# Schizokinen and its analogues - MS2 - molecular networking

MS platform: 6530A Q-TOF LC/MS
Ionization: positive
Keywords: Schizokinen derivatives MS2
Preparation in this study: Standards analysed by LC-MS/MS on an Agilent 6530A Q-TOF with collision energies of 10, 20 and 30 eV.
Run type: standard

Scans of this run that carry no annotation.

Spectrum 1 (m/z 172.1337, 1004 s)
Peak m/z	int
67.0531	27.22
71.0513	6.60
73.0244	4.43
89.9393	3.47
90.0682	4.46
95.0844	3.48
109.1009	99.46
112.9581	3.06
119.0841	2.34
137.0914	14.03
155.1037	100.00

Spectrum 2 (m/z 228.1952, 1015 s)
Peak m/z	int
71.0490	16.98
83.0845	42.60
95.0844	30.15
97.1002	16.22
109.1004	42.72
111.1143	13.81
127.1103	11.10
129.0929	21.52
133.1013	19.91
139.0717	11.97
145.9519	12.29
147.1161	17.10
151.1474	11.77
175.1476	100.00
193.1586	51.07
210.1859	12.77
211.1713	15.60
228.1930	86.28

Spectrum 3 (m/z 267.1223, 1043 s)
Peak m/z	int
55.0496	2.08
57.0308	4.32
61.0264	5.85
69.0296	16.05
77.0368	9.16
81.0292	4.19
83.0431	3.00
85.0224	11.51
91.0342	16.75
93.0656	3.41
99.0419	13.73
103.0371	4.55
105.0669	5.07
111.0384	7.92
121.0609	100.00
129.0484	29.44
147.0615	20.35
173.1473	2.42

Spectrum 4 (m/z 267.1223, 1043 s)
Peak m/z	int
57.0308	22.71
59.0455	4.50
61.0248	6.40
69.0300	43.31
71.0453	6.66
73.0619	7.90
81.0301	9.33
83.0457	13.51
85.0238	17.76
91.0344	10.94
93.0636	3.16
99.0389	8.45
105.0629	8.53
111.0381	7.57
121.0600	100.00
129.0507	10.51
145.0989	4.02
147.0592	25.29

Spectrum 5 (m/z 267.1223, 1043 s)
Peak m/z	int
55.0150	11.30
55.0431	3.74
57.0292	28.74
61.0232	8.26
69.0310	44.60
71.0434	6.23
73.0245	13.54
81.0301	12.59
83.0445	18.96
85.0233	7.50
93.0664	25.42
99.0423	12.11
103.0347	7.22
111.0375	2.83
121.0605	100.00
129.0500	13.78
147.0562	10.87
184.8774	2.94

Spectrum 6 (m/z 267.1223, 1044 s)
Peak m/z	int
57.0339	6.62
59.0463	4.67
69.0311	20.54
77.0332	2.06
83.0453	7.03
85.0238	6.37
91.0360	13.40
105.0632	2.37
111.0383	5.07
121.0610	100.00
129.0493	33.62
147.0622	12.68
159.0748	2.06
267.1193	5.73

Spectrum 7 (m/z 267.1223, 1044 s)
Peak m/z	int
57.0296	22.05
61.0270	8.71
69.0321	38.28
77.0358	3.11
81.0323	5.83
83.0443	6.88
85.0256	4.07
91.0473	5.52
93.0649	3.28
99.0409	5.82
105.0654	7.98
111.0418	15.45
121.0621	100.00
129.0521	9.07
131.0798	5.72

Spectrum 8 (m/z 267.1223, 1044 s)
Peak m/z	int
57.0319	16.69
59.0451	3.74
61.0249	8.99
69.0316	48.88
71.0467	9.64
77.0312	2.93
81.0344	2.69
83.0420	4.39
91.0445	10.72
93.0661	18.23
101.0528	2.97
105.0682	5.84
111.0398	4.07
121.0613	100.00
129.0522	9.70

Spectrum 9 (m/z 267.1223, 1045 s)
Peak m/z	int
55.0516	7.26
57.0316	2.98
60.0491	6.50
69.0321	30.35
77.0312	2.53
81.0293	9.28
83.0471	3.27
91.0369	6.60
93.0668	7.13
99.0399	7.96
103.0392	5.53
111.0410	11.28
117.0470	6.21
121.0623	100.00
129.0500	35.77
147.0590	44.56
191.1700	4.31

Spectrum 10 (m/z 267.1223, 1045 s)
Peak m/z	int
55.0139	17.16
57.0303	9.52
57.0647	4.68
61.0253	6.97
69.0313	42.36
71.0485	9.59
73.0281	4.93
81.0268	9.56
83.0471	33.79
87.0407	4.36
91.0349	41.55
93.0662	20.92
105.0685	12.14
111.0409	15.00
121.0611	100.00
129.0475	8.04
147.0634	14.25
177.0822	5.66

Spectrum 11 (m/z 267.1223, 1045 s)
Peak m/z	int
57.0311	38.13
59.0473	6.17
60.0505	7.46
61.0220	6.35
69.0318	59.47
73.0226	2.70
83.0456	5.77
85.0205	3.83
93.0670	32.42
103.0360	7.42
121.0632	100.00
129.0508	12.27
226.1956	7.90

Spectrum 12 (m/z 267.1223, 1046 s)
Peak m/z	int
55.0547	3.20
57.0311	7.72
59.0472	5.86
61.0222	2.38
69.0306	11.57
81.0302	7.07
83.0471	10.22
99.0402	5.25
101.0573	4.35
103.0369	4.05
111.0429	6.45
117.0511	7.63
121.0610	100.00
129.0512	25.24
147.0603	24.12
159.0698	2.45
225.2052	2.20

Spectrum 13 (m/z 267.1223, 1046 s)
Peak m/z	int
55.0480	4.29
57.0319	6.12
61.0235	6.77
63.9854	6.92
69.0309	49.95
71.0479	4.31
73.0249	7.65
77.0345	8.32
83.0453	7.62
85.0269	17.96
93.0652	3.42
99.0400	6.31
111.0352	2.67
121.0621	100.00
129.0424	9.69
147.0608	6.22

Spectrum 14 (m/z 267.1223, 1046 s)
Peak m/z	int
55.0524	3.14
57.0321	14.60
69.0338	16.00
91.0342	6.53
93.0684	7.17
105.0643	6.29
111.0405	11.35
121.0611	100.00
129.0515	4.14
147.0622	21.79

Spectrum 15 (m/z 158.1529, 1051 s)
Peak m/z	int
57.0707	51.76
67.0480	2.90
69.0679	2.63
95.0853	53.76
102.0917	76.17
116.1005	2.90
130.1220	1.55
158.1564	100.00

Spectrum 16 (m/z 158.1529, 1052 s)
Peak m/z	int
57.0359	5.65
57.0684	23.62
67.0551	4.13
95.0842	25.20
102.0915	92.09
105.0656	3.98
158.1546	100.00

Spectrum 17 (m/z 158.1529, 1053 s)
Peak m/z	int
55.0562	12.94
57.0316	7.89
57.0714	100.00
67.0514	10.13
74.0565	4.87
81.0685	3.44
95.0833	16.19
102.0921	39.77
158.1536	36.72

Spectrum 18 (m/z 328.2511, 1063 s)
Peak m/z	int
69.0336	4.48
83.0830	9.21
85.0247	11.37
107.0829	5.64
135.0780	20.03
135.1148	11.10
142.1202	11.83
170.1148	11.29
182.1524	12.92
186.1067	4.59
198.1521	4.77
209.1157	4.85
245.8708	4.59
276.2299	19.10
277.2136	51.95
282.2750	24.73
293.2166	9.78
294.2447	100.00

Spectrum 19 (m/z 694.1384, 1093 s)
Peak m/z	int
115.0510	25.59
369.0423	25.51
430.0238	8.42
488.1093	17.79
506.0532	84.81
600.0925	100.00
694.1291	91.26

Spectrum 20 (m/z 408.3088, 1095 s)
Peak m/z	int
81.0195	54.79
81.0853	3.35
94.0232	100.00
250.1659	60.35

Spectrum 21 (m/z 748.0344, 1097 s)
Peak m/z	int
55.0526	42.72
125.9860	42.24
284.2581	22.42
582.8057	6.92
582.8568	3.94
582.9620	54.25
616.9933	7.21
655.9651	6.27
693.9706	100.00
694.1005	19.67
718.0241	3.31
729.4282	3.31

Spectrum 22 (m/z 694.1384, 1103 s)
Peak m/z	int
414.9991	25.59
415.1099	2.30
438.4117	4.83
506.0447	100.00
507.0503	14.44
600.0958	95.41
601.1055	26.51

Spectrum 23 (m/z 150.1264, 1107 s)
Peak m/z	int
132.0968	39.92
134.0966	15.47
135.1098	3.34
150.1283	100.00

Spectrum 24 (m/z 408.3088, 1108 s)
Peak m/z	int
81.0196	85.16
94.0234	48.36
122.0570	31.13
178.1177	30.37
250.1732	100.00

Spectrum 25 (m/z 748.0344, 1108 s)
Peak m/z	int
55.0557	73.88
215.9542	13.10
228.9063	10.30
299.9262	24.06
357.9444	10.61
407.9956	7.21
513.9719	44.04
561.9682	17.85
581.9540	8.25
675.9846	14.48
676.0681	4.15
693.9927	61.28
748.0306	100.00

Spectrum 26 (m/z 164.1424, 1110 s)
Peak m/z	int
149.1163	14.76
164.1440	100.00

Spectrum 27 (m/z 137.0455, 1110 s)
Peak m/z	int
120.0830	100.00

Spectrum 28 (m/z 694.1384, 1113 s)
Peak m/z	int
214.0380	5.76
229.0502	6.17
506.0591	52.20
506.1625	6.23
524.0585	4.41
600.0992	100.00
601.1196	8.61
694.1347	45.36

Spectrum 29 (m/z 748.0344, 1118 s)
Peak m/z	int
85.0968	49.51
166.9213	56.45
210.9143	5.29
429.9357	48.78
471.9415	18.47
561.9628	52.10
563.9543	46.66
661.3577	45.53
661.5054	5.95
675.9739	43.46
693.9807	94.48
729.4576	24.44
748.0236	100.00

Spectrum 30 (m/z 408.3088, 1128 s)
Peak m/z	int
81.0172	100.00
94.0233	60.55
123.0569	17.82
133.0906	32.50
192.1316	4.10

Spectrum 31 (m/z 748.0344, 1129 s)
Peak m/z	int
55.0611	26.61
248.9022	6.95
254.9613	14.79
287.9989	12.85
288.9247	28.96
543.9456	41.72
675.9762	52.00
693.9789	100.00
748.0275	25.24

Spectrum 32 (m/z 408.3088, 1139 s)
Peak m/z	int
89.0549	14.38
123.0566	14.07
151.0930	10.61
164.1029	100.00
178.1187	25.42
192.1292	7.83
206.1574	47.58
206.2491	3.01
278.1702	8.48

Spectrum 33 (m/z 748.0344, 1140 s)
Peak m/z	int
175.9855	21.61
431.9481	3.42
432.9060	11.11
432.9763	3.15
543.9022	4.00
574.0062	9.42
675.9723	26.20
693.9913	100.00
701.3974	16.39
748.0264	31.40

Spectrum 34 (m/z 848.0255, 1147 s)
Peak m/z	int
175.9825	31.25
236.9510	100.00
237.0394	10.12
251.9910	83.84
440.1562	14.86
471.9429	16.04
675.9641	4.20
807.9875	37.94

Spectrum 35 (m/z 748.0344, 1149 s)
Peak m/z	int
89.0136	8.92
98.9783	9.91
245.9353	5.95
246.9118	18.15
449.9611	5.62
461.7531	8.71
521.9421	5.33
561.9731	28.91
581.9762	7.38
676.0043	20.84
693.9964	100.00
748.0246	7.62

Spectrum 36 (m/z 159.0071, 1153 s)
Peak m/z	int
64.9769	100.00

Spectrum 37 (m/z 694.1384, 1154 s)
Peak m/z	int
215.0191	6.61
381.8599	1.92
506.0446	47.27
600.1016	65.87
601.5324	2.01
694.1415	100.00

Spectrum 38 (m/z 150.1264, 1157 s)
Peak m/z	int
88.0677	10.68
121.0813	1.28
132.0985	15.37
150.1270	100.00

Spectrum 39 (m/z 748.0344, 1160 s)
Peak m/z	int
175.9832	2.50
209.9483	24.06
226.9992	25.61
232.9192	5.08
434.9243	8.28
459.9944	20.12
501.9488	8.95
561.9845	24.17
563.9375	2.83
675.9631	100.00
676.1460	3.24
693.9831	35.57
694.1316	2.01
694.9669	4.83
748.0357	25.98

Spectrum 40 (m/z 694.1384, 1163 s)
Peak m/z	int
214.0309	9.04
413.0152	7.92
506.0567	100.00
568.3925	2.53
600.0870	51.61
694.1456	30.79

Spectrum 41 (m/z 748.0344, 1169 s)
Peak m/z	int
55.0526	24.79
80.9436	7.58
90.0128	27.15
167.9499	12.07
181.0014	15.38
289.9338	10.74
317.9402	5.07
479.9434	10.76
522.9351	24.93
616.0113	8.90
675.9619	17.48
693.8286	4.37
693.9868	100.00
697.5254	6.04
707.1722	8.20
748.0432	20.46

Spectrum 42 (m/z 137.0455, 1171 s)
Peak m/z	int
110.0335	55.42
137.0459	100.00

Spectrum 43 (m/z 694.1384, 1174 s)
Peak m/z	int
179.0903	7.88
469.6667	2.49
506.0755	33.81
507.0525	5.42
600.1003	100.00
601.1040	10.80
694.1401	83.89

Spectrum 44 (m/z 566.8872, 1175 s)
Peak m/z	int
64.9740	24.26
79.0251	2.71
158.9643	100.00
159.0180	32.54
178.1824	10.43
209.0721	12.13

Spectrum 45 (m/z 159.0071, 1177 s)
Peak m/z	int
64.9776	100.00

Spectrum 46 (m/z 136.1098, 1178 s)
Peak m/z	int
121.0840	15.38
136.1133	100.00

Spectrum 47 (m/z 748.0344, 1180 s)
Peak m/z	int
320.6982	3.46
479.9895	33.52
504.0019	21.47
521.9367	9.23
552.0063	6.87
581.9785	2.49
616.0453	3.94
675.9890	29.10
693.9999	100.00
748.0246	17.02

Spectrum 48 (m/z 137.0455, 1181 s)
Peak m/z	int
82.0627	13.23
94.0388	1.63
122.0827	13.79
137.0452	100.00

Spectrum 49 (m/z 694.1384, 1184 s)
Peak m/z	int
256.9989	30.54
435.3369	12.51
488.0440	33.72
506.0453	100.00
507.0750	7.99
600.0816	90.62
601.0893	14.15
631.4588	4.00
694.1463	82.67

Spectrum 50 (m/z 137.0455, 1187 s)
Peak m/z	int
83.0778	100.00
110.0895	60.20

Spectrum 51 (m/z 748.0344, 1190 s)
Peak m/z	int
51.0008	3.11
153.9822	50.34
194.8052	2.97
216.9501	37.43
250.9250	2.99
299.9259	34.33
324.9205	46.14
400.0741	13.68
440.7123	10.48
561.9545	14.69
602.6718	3.92
616.0204	8.31
635.9462	6.43
693.9781	100.00
694.9798	6.85
695.9726	11.82
748.0383	56.30

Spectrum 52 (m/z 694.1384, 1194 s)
Peak m/z	int
54.0509	4.11
214.0372	24.17
257.2230	9.59
327.8469	3.94
430.0186	16.97
430.1089	2.98
488.0450	9.96
506.0603	93.75
600.0941	100.00
602.6987	4.45

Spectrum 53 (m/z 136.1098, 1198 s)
Peak m/z	int
67.0560	11.85
136.1120	100.00

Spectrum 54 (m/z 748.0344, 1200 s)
Peak m/z	int
55.0514	16.86
89.0584	10.58
238.9622	30.79
297.9162	3.35
317.9320	14.49
523.9674	35.21
581.9795	3.53
675.9538	11.77
676.0194	3.57
693.9957	100.00
696.1716	2.82
702.4632	35.57
730.4476	2.39

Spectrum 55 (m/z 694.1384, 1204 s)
Peak m/z	int
319.9825	9.70
329.2771	0.99
506.0477	42.21
600.0887	48.95
694.1420	100.00

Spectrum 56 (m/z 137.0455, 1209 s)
Peak m/z	int
55.0255	35.99
137.0440	100.00

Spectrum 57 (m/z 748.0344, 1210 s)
Peak m/z	int
203.2459	4.18
207.9101	34.89
237.9360	21.85
299.9337	17.60
409.9282	17.42
500.2407	3.64
541.9957	8.30
582.9766	8.98
675.9590	34.79
693.9912	100.00
701.4015	7.24

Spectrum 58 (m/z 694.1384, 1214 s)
Peak m/z	int
177.8431	2.03
311.2928	6.09
445.0717	21.64
506.0515	47.80
600.0871	100.00
601.0640	3.65

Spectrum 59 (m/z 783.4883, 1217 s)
Peak m/z	int
121.0513	93.12
439.1978	46.80
495.2588	100.00
495.3869	5.22
723.4410	12.35

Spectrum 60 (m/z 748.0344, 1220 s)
Peak m/z	int
167.8749	6.78
233.9870	51.86
267.0138	27.00
339.9213	35.30
523.9499	100.00
524.1111	4.63
655.9907	11.08
673.4322	9.50
693.9884	96.39
695.8553	19.92
712.4289	9.23
